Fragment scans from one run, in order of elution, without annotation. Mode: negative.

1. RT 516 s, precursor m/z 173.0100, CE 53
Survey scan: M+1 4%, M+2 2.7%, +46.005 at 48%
++++ > 70 %:
154.9488
++ 10–30 %:
76.9706 / 94.9816
+ ≤ 10 %:
71.0141 / 88.9329 / 143.0000

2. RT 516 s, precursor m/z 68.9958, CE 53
++++ > 70 %:
52.5827 / 52.7083

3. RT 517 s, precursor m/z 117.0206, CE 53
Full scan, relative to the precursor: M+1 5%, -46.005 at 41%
++++ > 70 %:
59.9606 / 65.7230 / 76.4641 / 77.9360 / 79.5068 / 89.4553 / 107.6122
+++ 30–70 %:
55.5011

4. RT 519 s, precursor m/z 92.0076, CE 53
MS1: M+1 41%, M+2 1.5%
++++ > 70 %:
53.8407 / 60.1447 / 66.1569 / 68.8199 / 79.8671

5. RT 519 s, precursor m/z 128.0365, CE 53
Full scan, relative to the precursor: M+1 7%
++++ > 70 %:
91.9914 / 128.0368
++ 10–30 %:
59.9558 / 80.0992 / 122.9486

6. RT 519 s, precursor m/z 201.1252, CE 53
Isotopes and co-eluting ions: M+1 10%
++++ > 70 %:
201.1255
+++ 30–70 %:
91.9919 / 157.1356
++ 10–30 %:
61.9885 / 87.0574 / 104.0881 / 130.0888
+ ≤ 10 %:
73.0039

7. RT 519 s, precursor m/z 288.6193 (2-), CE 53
++++ > 70 %:
79.9577 / 80.9656
+++ 30–70 %:
496.2745
+ ≤ 10 %:
50.3129 / 54.8793 / 91.9932 / 106.9818 / 124.0085 / 184.4459 / 199.8532 / 490.6372 / 567.0632

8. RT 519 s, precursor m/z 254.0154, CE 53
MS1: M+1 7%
++++ > 70 %:
61.9883
+ ≤ 10 %:
91.9927 / 182.8122

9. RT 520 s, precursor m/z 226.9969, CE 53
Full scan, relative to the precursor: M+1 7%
++++ > 70 %:
71.0140 / 91.9932
+++ 30–70 %:
59.0107 / 59.0137 / 67.9125 / 91.9884

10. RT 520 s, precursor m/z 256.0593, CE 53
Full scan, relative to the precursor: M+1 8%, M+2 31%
++++ > 70 %:
91.9908
+++ 30–70 %:
147.1071
++ 10–30 %:
53.9061 / 59.0136

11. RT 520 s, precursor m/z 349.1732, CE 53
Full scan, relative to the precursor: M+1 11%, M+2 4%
++++ > 70 %:
61.9884
+ ≤ 10 %:
51.9729 / 62.0801 / 91.9888 / 91.9940 / 108.0447 / 262.7864

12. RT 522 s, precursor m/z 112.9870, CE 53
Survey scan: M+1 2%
++++ > 70 %:
68.9958
+ ≤ 10 %:
112.9871

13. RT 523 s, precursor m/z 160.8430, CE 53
++++ > 70 %:
160.8435
+++ 30–70 %:
91.9912
++ 10–30 %:
64.7967 / 83.8348

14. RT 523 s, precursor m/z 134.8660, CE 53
++++ > 70 %:
134.8668
+++ 30–70 %:
92.0261
++ 10–30 %:
65.0147 / 89.0251 / 91.9888
+ ≤ 10 %:
66.0098 / 91.9937 / 129.9655

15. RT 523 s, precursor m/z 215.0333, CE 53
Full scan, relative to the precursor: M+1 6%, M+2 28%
++++ > 70 %:
91.9890
+++ 30–70 %:
70.9032 / 113.0284 / 146.1664

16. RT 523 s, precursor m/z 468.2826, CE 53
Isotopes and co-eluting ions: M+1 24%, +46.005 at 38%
++++ > 70 %:
114.0574 / 468.2795
++ 10–30 %:
84.9453 / 91.9891 / 129.1612 / 227.1406 / 316.7903 / 340.8929 / 370.0728

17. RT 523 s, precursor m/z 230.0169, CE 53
++++ > 70 %:
61.9883 / 68.9959 / 167.0222
+++ 30–70 %:
69.9992 / 124.0167
++ 10–30 %:
69.0095 / 96.0213 / 112.9870 / 113.9906
+ ≤ 10 %:
91.9892 / 91.9942 / 135.8642 / 215.2060

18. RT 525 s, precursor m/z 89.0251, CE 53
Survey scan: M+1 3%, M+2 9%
++++ > 70 %:
89.0251
+ ≤ 10 %:
51.4298 / 52.3988 / 53.6866 / 54.2882 / 55.1117 / 68.7204 / 69.1907 / 71.0142 / 75.5356

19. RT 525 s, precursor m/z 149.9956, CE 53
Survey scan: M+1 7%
++++ > 70 %:
149.9956
+++ 30–70 %:
55.0698 / 91.9915 / 92.0336 / 94.8872 / 99.8699 / 106.0057

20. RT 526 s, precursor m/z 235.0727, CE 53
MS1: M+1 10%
++++ > 70 %:
91.9934 / 144.0466
+++ 30–70 %:
91.9872 / 130.0674
++ 10–30 %:
60.0756 / 174.0555 / 193.0451

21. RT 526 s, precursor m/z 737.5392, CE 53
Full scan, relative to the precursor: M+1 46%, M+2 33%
++++ > 70 %:
78.9595
+ ≤ 10 %:
687.5493 / 737.5423

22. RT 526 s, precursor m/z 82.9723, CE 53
++++ > 70 %:
61.5756 / 62.8089 / 79.5061

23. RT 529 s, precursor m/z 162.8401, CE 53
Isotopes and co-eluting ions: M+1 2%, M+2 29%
++++ > 70 %:
162.8404
+ ≤ 10 %:
67.0865 / 84.0881 / 91.9909

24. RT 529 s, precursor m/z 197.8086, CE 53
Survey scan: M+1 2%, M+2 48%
++++ > 70 %:
162.8404
+++ 30–70 %:
160.8434 / 197.8086
+ ≤ 10 %:
50.9907 / 53.9642 / 62.9880 / 90.0467 / 91.9914

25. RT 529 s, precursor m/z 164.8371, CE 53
++++ > 70 %:
164.8373
+ ≤ 10 %:
91.9925 / 130.9893

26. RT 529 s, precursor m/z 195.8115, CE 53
++++ > 70 %:
160.8435
++ 10–30 %:
195.8114
+ ≤ 10 %:
67.6950 / 91.9912 / 136.4728

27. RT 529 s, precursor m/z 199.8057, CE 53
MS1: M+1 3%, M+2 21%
++++ > 70 %:
162.8403 / 164.8374
+++ 30–70 %:
199.8057
++ 10–30 %:
68.9978 / 91.9893 / 195.8641
+ ≤ 10 %:
69.0506

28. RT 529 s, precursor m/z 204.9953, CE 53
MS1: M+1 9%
++++ > 70 %:
167.0223
++ 10–30 %:
69.0095 / 91.9894 / 124.0166 / 190.8636
+ ≤ 10 %:
55.9221 / 96.0212 / 119.0677 / 173.0108

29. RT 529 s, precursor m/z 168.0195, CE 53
++++ > 70 %:
91.9896 / 125.0203
+++ 30–70 %:
69.0095
++ 10–30 %:
70.0131 / 118.8499 / 124.0170 / 152.9964

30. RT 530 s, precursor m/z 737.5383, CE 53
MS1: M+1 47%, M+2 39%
++++ > 70 %:
78.9594
+ ≤ 10 %:
168.0441 / 688.5459

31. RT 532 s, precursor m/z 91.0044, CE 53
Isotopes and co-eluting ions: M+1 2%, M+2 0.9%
++++ > 70 %:
52.0349 / 52.7343 / 53.5673

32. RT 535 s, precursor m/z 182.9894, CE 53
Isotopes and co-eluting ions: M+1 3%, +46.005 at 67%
++++ > 70 %:
68.9958
++ 10–30 %:
112.9871

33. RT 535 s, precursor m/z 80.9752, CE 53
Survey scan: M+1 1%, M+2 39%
++++ > 70 %:
77.4353

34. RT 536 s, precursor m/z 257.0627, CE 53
++++ > 70 %:
91.9927
+++ 30–70 %:
185.8792 / 220.8471 / 257.0627
++ 10–30 %:
74.0786

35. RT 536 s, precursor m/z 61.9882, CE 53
++++ > 70 %:
61.9883

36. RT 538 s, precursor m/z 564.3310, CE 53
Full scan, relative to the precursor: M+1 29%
++++ > 70 %:
78.9595 / 279.2333
+++ 30–70 %:
504.3068 / 564.3318
++ 10–30 %:
91.9888
+ ≤ 10 %:
82.9362 / 91.9944 / 98.0910 / 108.8675 / 136.0323 / 303.3484 / 321.1755 / 386.9591

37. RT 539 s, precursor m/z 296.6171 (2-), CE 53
++++ > 70 %:
79.9578 / 96.9611
++ 10–30 %:
296.6174 / 496.2743
+ ≤ 10 %:
80.9656 / 95.9532 / 106.9821 / 124.0087

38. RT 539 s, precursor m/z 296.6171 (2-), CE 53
++++ > 70 %:
79.9578 / 96.9611
++ 10–30 %:
296.6173 / 496.2741
+ ≤ 10 %:
80.9656 / 95.9532 / 106.9822 / 124.0088 / 497.2771

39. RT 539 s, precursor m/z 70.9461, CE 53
++++ > 70 %:
53.0030 / 70.9463
+++ 30–70 %:
52.2408 / 68.4880

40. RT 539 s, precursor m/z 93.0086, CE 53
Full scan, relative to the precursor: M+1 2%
++++ > 70 %:
65.0146 / 93.0103
+++ 30–70 %:
54.3292 / 56.1302 / 59.8442 / 60.7368 / 78.4731 / 88.7891

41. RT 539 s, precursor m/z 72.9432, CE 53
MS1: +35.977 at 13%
++++ > 70 %:
52.5553 / 53.2497 / 54.8457 / 70.3335

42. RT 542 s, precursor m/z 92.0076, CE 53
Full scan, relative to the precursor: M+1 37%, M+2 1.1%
++++ > 70 %:
51.1876 / 51.4991 / 51.9115 / 55.2693 / 57.0422 / 60.7647 / 78.6270 / 83.7948

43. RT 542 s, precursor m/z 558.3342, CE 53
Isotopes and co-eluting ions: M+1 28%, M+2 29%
++++ > 70 %:
78.9594
+++ 30–70 %:
284.2677
++ 10–30 %:
79.9578 / 96.9611 / 283.2647 / 509.3460
+ ≤ 10 %:
91.9896 / 152.9975 / 284.2968

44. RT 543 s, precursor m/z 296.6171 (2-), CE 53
++++ > 70 %:
79.9577 / 96.9611
++ 10–30 %:
81.9537 / 98.9569 / 497.2769
+ ≤ 10 %:
80.9656 / 91.9907 / 95.9530 / 98.9653 / 106.9822 / 124.0085 / 496.2741 / 498.2751

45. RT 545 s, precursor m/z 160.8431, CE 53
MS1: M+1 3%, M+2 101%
++++ > 70 %:
160.8434
+ ≤ 10 %:
50.2848 / 71.4915 / 74.2427 / 84.5810 / 85.5168 / 90.7487 / 115.7126

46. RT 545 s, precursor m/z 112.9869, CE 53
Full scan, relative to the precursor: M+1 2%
++++ > 70 %:
68.9958
+ ≤ 10 %:
91.9895 / 112.9871

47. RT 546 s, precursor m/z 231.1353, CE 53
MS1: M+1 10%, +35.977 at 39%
++++ > 70 %:
130.0887
+++ 30–70 %:
187.1105
++ 10–30 %:
68.9960 / 73.0412 / 91.9895 / 143.1202 / 231.1366
+ ≤ 10 %:
71.9890 / 149.1727

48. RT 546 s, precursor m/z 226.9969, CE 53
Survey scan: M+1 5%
++++ > 70 %:
71.0140 / 91.9919 / 112.9898
+++ 30–70 %:
87.0091

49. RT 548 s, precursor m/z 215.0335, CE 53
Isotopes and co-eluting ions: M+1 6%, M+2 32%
++++ > 70 %:
215.0341
+++ 30–70 %:
59.0139
++ 10–30 %:
59.1721 / 61.2410 / 62.8642 / 78.4688 / 79.9582 / 99.8050

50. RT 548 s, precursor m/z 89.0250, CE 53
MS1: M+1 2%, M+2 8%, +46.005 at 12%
++++ > 70 %:
89.0251
+ ≤ 10 %:
50.3902 / 81.2432 / 87.0098

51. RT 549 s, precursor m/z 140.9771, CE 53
++++ > 70 %:
70.9462
+++ 30–70 %:
51.7444 / 69.9575
++ 10–30 %:
73.2501 / 99.9826

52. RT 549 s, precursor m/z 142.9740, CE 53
++++ > 70 %:
72.9433
+++ 30–70 %:
91.9904 / 135.9149
++ 10–30 %:
53.0418

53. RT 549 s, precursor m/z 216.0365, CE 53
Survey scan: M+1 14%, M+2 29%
++++ > 70 %:
62.1023 / 86.6856 / 99.7961 / 105.1591 / 121.7371 / 128.4690
+++ 30–70 %:
61.2893

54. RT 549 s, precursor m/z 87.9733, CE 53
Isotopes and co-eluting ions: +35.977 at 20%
++++ > 70 %:
61.1325 / 77.1237

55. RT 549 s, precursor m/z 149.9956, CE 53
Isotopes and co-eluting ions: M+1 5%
++++ > 70 %:
149.9958
+++ 30–70 %:
94.6351 / 95.0143 / 129.4164

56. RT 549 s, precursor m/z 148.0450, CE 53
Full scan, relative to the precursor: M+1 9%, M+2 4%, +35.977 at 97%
++++ > 70 %:
51.2605 / 53.3370 / 63.0078 / 103.2429 / 121.4081 / 125.4285 / 127.4515

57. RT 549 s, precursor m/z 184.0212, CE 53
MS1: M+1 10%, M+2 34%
++++ > 70 %:
68.9958
+++ 30–70 %:
69.9992
++ 10–30 %:
91.9925 / 113.9903 / 148.0460

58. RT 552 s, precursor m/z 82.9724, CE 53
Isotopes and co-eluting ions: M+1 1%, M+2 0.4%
++++ > 70 %:
60.4375 / 64.4493 / 64.7196 / 71.0743

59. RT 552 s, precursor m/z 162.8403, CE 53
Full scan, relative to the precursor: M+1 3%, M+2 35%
++++ > 70 %:
162.8405
+ ≤ 10 %:
162.8777

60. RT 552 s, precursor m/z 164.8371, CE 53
++++ > 70 %:
164.8372
+ ≤ 10 %:
55.2160 / 66.8064 / 66.8766 / 67.4753 / 70.7901 / 98.0219 / 128.2362

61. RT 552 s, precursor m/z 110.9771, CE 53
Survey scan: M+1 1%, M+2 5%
++++ > 70 %:
80.9656
+ ≤ 10 %:
79.9577

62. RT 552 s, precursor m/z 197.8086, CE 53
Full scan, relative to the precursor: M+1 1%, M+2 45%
++++ > 70 %:
162.8404
+++ 30–70 %:
160.8434 / 197.8091
+ ≤ 10 %:
68.8910 / 91.9901

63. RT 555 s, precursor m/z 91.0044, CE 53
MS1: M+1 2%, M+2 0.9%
++++ > 70 %:
65.2497 / 68.4241 / 68.9955 / 83.7478

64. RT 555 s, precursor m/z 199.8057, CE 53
++++ > 70 %:
162.8404 / 164.8371
+++ 30–70 %:
199.8060
++ 10–30 %:
91.9902
+ ≤ 10 %:
66.0832 / 195.0374

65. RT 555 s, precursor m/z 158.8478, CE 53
++++ > 70 %:
158.8479
++ 10–30 %:
91.9907
+ ≤ 10 %:
89.9171 / 103.0164 / 113.1455

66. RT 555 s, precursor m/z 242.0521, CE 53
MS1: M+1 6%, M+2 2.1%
++++ > 70 %:
61.9884

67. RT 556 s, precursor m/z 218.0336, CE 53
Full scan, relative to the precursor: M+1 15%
++++ > 70 %:
51.1871 / 80.4589 / 93.8781 / 130.0405

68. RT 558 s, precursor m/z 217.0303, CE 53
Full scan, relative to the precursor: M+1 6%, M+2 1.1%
++++ > 70 %:
217.0303
++ 10–30 %:
63.8957 / 111.0843 / 146.0963

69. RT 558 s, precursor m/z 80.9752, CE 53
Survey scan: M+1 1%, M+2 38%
++++ > 70 %:
54.1425 / 57.7206

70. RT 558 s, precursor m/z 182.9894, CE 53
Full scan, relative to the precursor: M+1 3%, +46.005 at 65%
++++ > 70 %:
68.9959
++ 10–30 %:
112.9871

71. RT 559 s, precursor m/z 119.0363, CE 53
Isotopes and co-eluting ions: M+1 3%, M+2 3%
++++ > 70 %:
59.0137
+++ 30–70 %:
91.9916
++ 10–30 %:
50.2603 / 50.7570 / 53.3373 / 53.9521 / 71.5792 / 75.4293 / 84.2808

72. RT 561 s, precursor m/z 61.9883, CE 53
++++ > 70 %:
61.9884

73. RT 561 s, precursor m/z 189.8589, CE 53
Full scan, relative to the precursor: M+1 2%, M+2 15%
++++ > 70 %:
61.9883 / 143.8664
+++ 30–70 %:
161.8770
+ ≤ 10 %:
73.8883 / 91.9894 / 91.9945 / 189.8592

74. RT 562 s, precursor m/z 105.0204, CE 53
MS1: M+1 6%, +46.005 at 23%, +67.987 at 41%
++++ > 70 %:
105.0205
+++ 30–70 %:
59.0138 / 72.9934 / 75.0091
+ ≤ 10 %:
74.9459

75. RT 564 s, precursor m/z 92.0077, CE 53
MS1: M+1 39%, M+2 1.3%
++++ > 70 %:
50.6152 / 50.7673 / 56.3217 / 58.8835 / 63.0552 / 77.6755 / 90.3923

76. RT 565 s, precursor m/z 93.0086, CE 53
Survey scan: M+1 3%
++++ > 70 %:
65.0149 / 93.0106
+++ 30–70 %:
53.9010

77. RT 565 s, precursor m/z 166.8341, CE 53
++++ > 70 %:
166.8344
++ 10–30 %:
52.4704 / 68.9960 / 72.1585 / 83.8356 / 86.7024
+ ≤ 10 %:
51.3610 / 51.7645 / 54.8846 / 58.3783 / 61.5514

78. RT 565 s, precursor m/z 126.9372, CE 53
++++ > 70 %:
82.9465
++ 10–30 %:
91.9901
+ ≤ 10 %:
98.0358

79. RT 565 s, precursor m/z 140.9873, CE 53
++++ > 70 %:
81.0513 / 91.9924 / 120.0536 / 134.9903
+++ 30–70 %:
103.9370

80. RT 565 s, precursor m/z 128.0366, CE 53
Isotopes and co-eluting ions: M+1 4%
++++ > 70 %:
128.0368
+++ 30–70 %:
91.9930
++ 10–30 %:
59.0668 / 99.0764

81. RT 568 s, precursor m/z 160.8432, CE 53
++++ > 70 %:
160.8435
+ ≤ 10 %:
72.0070

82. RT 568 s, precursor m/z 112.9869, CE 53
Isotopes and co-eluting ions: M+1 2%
++++ > 70 %:
68.9958
+ ≤ 10 %:
112.9871

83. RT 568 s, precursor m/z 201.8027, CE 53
++++ > 70 %:
65.5161 / 85.7442 / 91.9914 / 164.8377
+++ 30–70 %:
54.3351 / 55.2728 / 57.6956 / 79.1980 / 80.1674

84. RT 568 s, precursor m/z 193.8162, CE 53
++++ > 70 %:
91.9898
+++ 30–70 %:
54.4513 / 58.7564 / 70.3726 / 75.4142 / 75.7969 / 83.8319 / 86.6972 / 91.9949 / 92.2767 / 95.9848 / 103.4969 / 107.4260 / 144.5543

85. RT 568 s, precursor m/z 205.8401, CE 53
++++ > 70 %:
64.4278 / 91.9904
+++ 30–70 %:
51.4707 / 52.3108 / 56.7797 / 61.7949 / 62.3611 / 156.4692

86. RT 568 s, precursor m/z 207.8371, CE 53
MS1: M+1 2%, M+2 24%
++++ > 70 %:
91.9909
+++ 30–70 %:
50.4661 / 53.2108 / 63.4758 / 74.7085 / 173.8850

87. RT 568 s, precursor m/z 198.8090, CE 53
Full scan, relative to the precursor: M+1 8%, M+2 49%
++++ > 70 %:
78.9596
++ 10–30 %:
78.0848 / 91.9886 / 91.9935 / 93.1313 / 117.9140 / 176.1318 / 176.1509

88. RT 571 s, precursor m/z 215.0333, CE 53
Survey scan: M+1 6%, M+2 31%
++++ > 70 %:
61.9884 / 91.9903 / 122.8959
+++ 30–70 %:
50.0164 / 61.0551 / 62.9669 / 67.0496 / 105.0545 / 190.8934

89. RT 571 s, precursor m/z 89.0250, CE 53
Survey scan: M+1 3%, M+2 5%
++++ > 70 %:
89.0252
+ ≤ 10 %:
50.3864 / 51.0582 / 57.6880 / 71.0141

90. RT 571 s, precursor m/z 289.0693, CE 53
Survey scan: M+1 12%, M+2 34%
++++ > 70 %:
91.9897
+++ 30–70 %:
72.6054 / 80.2375 / 88.2077 / 177.9643

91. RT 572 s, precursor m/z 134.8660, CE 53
++++ > 70 %:
134.8668
++ 10–30 %:
65.0145 / 92.0262
+ ≤ 10 %:
89.0253

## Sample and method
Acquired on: Thermo Q Exactive Orbitrap
Study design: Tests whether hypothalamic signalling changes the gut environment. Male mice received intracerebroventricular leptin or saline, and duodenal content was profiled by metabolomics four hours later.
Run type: pooled QC
This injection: treatment group: Quality Control; chromatography: HILIC; Merck SeQuant ZIC-HILIC (150 x 2.1 mm, 5 µm); sample source: Quality Control; material: Duodenum
Study: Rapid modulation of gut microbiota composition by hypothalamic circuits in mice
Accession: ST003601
